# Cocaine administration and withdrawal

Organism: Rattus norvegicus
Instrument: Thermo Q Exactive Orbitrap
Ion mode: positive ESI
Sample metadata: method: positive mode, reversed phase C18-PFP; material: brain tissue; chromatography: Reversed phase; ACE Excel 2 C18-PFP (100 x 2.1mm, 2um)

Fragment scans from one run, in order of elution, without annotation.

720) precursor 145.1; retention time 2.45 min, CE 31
127.1  45.9%
103.1  4.2%
99.1  2.4%
86.1  6.6%
85.1  100.0%

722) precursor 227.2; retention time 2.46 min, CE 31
210.2  5.2%
209.2  100.0%
117.1  2.0%
100.2  6.2%

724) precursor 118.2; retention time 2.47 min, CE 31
72.1  100.0%

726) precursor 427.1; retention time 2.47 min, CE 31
419.0  7.6%
418.0  47.1%
404.2  6.4%
385.9  3.6%
385.0  23.5%
373.5  9.1%
352.2  8.5%
343.3  3.0%
334.3  14.1%
297.0  2.9%
284.6  7.7%
261.3  3.0%
260.2  28.9%
254.1  12.1%
253.2  100.0%
243.4  5.0%
242.3  11.7%
240.6  3.8%
236.1  6.9%
235.2  13.2%
225.1  6.8%
217.0  3.0%
181.3  7.2%
156.1  6.3%
147.1  57.9%
138.1  5.5%
130.1  21.2%
129.1  23.0%

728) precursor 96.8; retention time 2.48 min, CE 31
81.9  5.5%
79.1  100.0%
69.1  97.1%
55.1  42.8%

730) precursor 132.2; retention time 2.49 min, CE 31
86.2  100.0%

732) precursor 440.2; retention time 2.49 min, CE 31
431.5  1.4%
422.3  2.8%
396.2  2.8%
393.7  1.8%
268.1  2.1%
267.2  2.8%
249.3  1.3%
224.2  9.6%
223.1  100.0%
206.1  2.0%
194.2  2.8%
176.2  2.5%
153.2  3.0%
152.1  31.3%
135.1  3.5%

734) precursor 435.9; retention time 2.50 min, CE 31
428.2  3.7%
426.4  2.6%
425.4  2.2%
423.9  100.0%
421.3  19.1%
418.2  11.2%
417.4  5.1%
412.4  3.5%
409.4  2.0%
408.7  5.3%
407.4  2.7%
403.5  3.3%
368.5  2.9%
366.4  1.8%
365.7  5.8%
362.5  2.7%
356.8  14.5%
351.9  11.8%
348.4  1.7%
344.8  3.1%
343.0  20.5%
340.4  2.2%
317.3  5.0%
288.3  3.6%
279.3  2.3%
203.0  15.4%
175.0  4.2%
157.2  5.3%

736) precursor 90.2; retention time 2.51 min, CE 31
90.2  1.7%
73.2  6.8%
72.1  100.0%
62.6  2.1%
61.9  77.4%
61.2  26.1%
60.2  2.4%
58.6  2.1%

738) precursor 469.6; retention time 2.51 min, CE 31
457.5  32.8%
454.6  1.3%
452.0  1.4%
451.3  1.2%
448.9  100.0%
447.3  1.4%
446.3  5.4%
443.7  1.5%
443.0  4.6%
431.8  1.3%
428.2  1.3%
416.5  5.1%
408.9  1.8%
407.7  3.3%
406.8  2.0%
403.4  1.2%
402.4  9.2%
400.9  3.1%
399.3  1.2%
398.4  1.5%
359.6  1.2%
344.7  1.4%
317.3  2.1%
304.2  2.6%
286.1  2.5%
189.1  9.4%
161.2  4.6%
143.1  1.2%

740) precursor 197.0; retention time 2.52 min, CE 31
180.1  2.0%
179.0  100.0%
169.2  4.2%
165.0  1.1%
164.0  2.3%
151.1  5.7%

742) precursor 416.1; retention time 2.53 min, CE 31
399.1  100.0%
343.1  4.6%
340.3  1.9%

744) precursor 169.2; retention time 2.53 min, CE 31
152.2  17.2%
151.1  100.0%
150.3  5.6%

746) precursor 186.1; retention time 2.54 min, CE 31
170.1  1.9%
169.1  5.2%
168.1  7.6%
167.1  31.9%
157.0  2.6%
139.1  1.3%
111.1  13.9%
110.1  100.0%

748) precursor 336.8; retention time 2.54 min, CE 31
320.2  16.6%
319.2  38.0%
318.2  12.3%
310.2  14.1%
309.2  27.8%
308.1  10.3%
307.1  5.8%
306.3  4.0%
305.3  6.4%
304.1  7.6%
296.2  5.1%
295.2  100.0%
294.2  16.1%
293.1  19.2%
292.2  11.1%
291.2  29.4%
290.2  18.1%
280.2  7.3%
279.3  4.6%
278.2  15.6%
277.4  11.1%
266.1  6.2%
264.3  7.0%
263.5  6.1%
252.4  5.4%
251.7  9.1%
212.0  6.4%
132.2  5.6%

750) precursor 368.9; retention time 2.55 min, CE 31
362.4  1.6%
361.3  2.7%
360.5  3.5%
359.7  2.5%
357.2  1.4%
351.3  4.3%
350.1  1.7%
341.1  2.3%
340.1  1.7%
339.2  5.2%
338.1  6.9%
337.1  1.7%
333.3  1.2%
325.4  2.0%
324.2  1.3%
323.5  1.1%
322.3  1.9%
312.2  2.7%
310.6  2.0%
309.2  3.2%
299.3  1.2%
298.3  1.2%
295.2  1.4%
281.1  3.1%
252.8  1.1%
185.1  100.0%
166.2  1.2%
110.2  5.6%

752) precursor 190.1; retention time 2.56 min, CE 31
190.0  23.8%
173.1  8.7%
172.0  100.0%
162.1  1.6%
144.1  7.4%

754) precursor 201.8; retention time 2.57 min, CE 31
187.3  4.3%
186.3  3.5%
185.1  35.9%
184.1  72.1%
183.1  45.2%
175.0  4.2%
174.1  7.9%
173.1  15.0%
170.2  6.1%
168.9  5.6%
165.9  4.4%
165.1  4.7%
160.2  14.5%
159.1  49.6%
157.2  10.1%
156.1  26.6%
155.0  15.1%
144.3  5.3%
143.2  100.0%
142.1  14.3%
141.2  4.3%
129.0  12.0%
127.1  11.9%
126.3  4.6%
111.1  5.5%
110.0  4.5%
102.2  6.8%
85.1  4.5%

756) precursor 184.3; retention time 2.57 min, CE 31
167.1  27.3%
166.2  2.5%
156.9  2.4%
139.0  1.6%
110.1  100.0%
109.3  11.9%

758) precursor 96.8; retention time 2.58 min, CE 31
80.1  2.8%
79.1  90.6%
69.2  100.0%
68.1  30.4%
55.1  37.3%

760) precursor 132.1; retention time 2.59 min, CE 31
86.1  100.0%

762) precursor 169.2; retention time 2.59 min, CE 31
152.2  3.7%
151.1  100.0%
150.2  25.6%

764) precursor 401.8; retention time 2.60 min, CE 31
402.1  26.9%
394.4  22.2%
393.3  39.5%
386.4  25.5%
385.2  92.4%
384.2  100.0%
383.4  58.4%
382.6  47.8%
374.4  50.9%
373.3  19.4%
372.5  30.7%
370.9  20.8%
369.2  25.1%
360.3  36.6%
359.2  32.3%
358.3  26.7%
357.2  34.0%
356.0  42.6%
355.0  28.1%
354.1  20.6%
343.2  23.8%
342.3  41.2%
331.3  22.9%
330.3  35.1%
328.2  28.4%
317.4  24.1%
250.5  21.9%
221.3  40.2%

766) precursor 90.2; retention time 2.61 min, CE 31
90.1  3.8%
73.3  6.9%
72.1  86.0%
61.9  100.0%
61.1  26.5%
59.6  1.5%

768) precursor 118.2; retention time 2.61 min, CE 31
72.1  100.0%

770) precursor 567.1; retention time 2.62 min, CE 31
558.7  1.7%
557.9  11.4%
556.5  1.1%
553.8  2.5%
552.9  1.9%
551.5  1.0%
550.2  2.7%
549.0  3.7%
548.0  2.1%
529.0  1.1%
515.9  18.2%
513.0  1.5%
511.6  100.0%
507.2  1.2%
483.8  1.2%
333.2  7.5%
205.0  6.2%
177.1  7.3%

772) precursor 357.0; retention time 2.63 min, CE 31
350.6  11.5%
348.8  3.3%
347.8  49.8%
345.5  2.6%
344.7  5.7%
340.2  100.0%
339.4  18.7%
338.5  6.8%
334.3  2.4%
333.7  7.9%
326.3  4.0%
325.2  35.5%
316.4  6.1%
300.9  9.5%
298.2  2.3%
292.9  6.1%
292.2  15.8%
283.5  9.4%
269.8  23.4%
261.3  2.9%
260.3  19.5%
251.3  6.7%
242.4  9.7%
234.3  8.9%
187.2  2.4%
147.2  6.9%
130.2  3.2%
129.1  5.1%

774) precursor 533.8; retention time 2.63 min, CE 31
526.0  1.8%
525.0  100.0%
516.5  8.1%
515.8  2.2%
501.4  2.6%
494.6  9.3%
489.4  1.2%
484.5  20.2%
475.6  2.7%
467.2  5.8%
449.2  1.5%
428.0  1.7%
427.0  92.9%
373.4  1.6%
352.2  4.5%
334.2  2.0%
260.3  2.4%
253.2  1.9%

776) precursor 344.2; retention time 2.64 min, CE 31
327.2  100.0%

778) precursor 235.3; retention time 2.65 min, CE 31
87.1  5.4%
86.1  100.0%
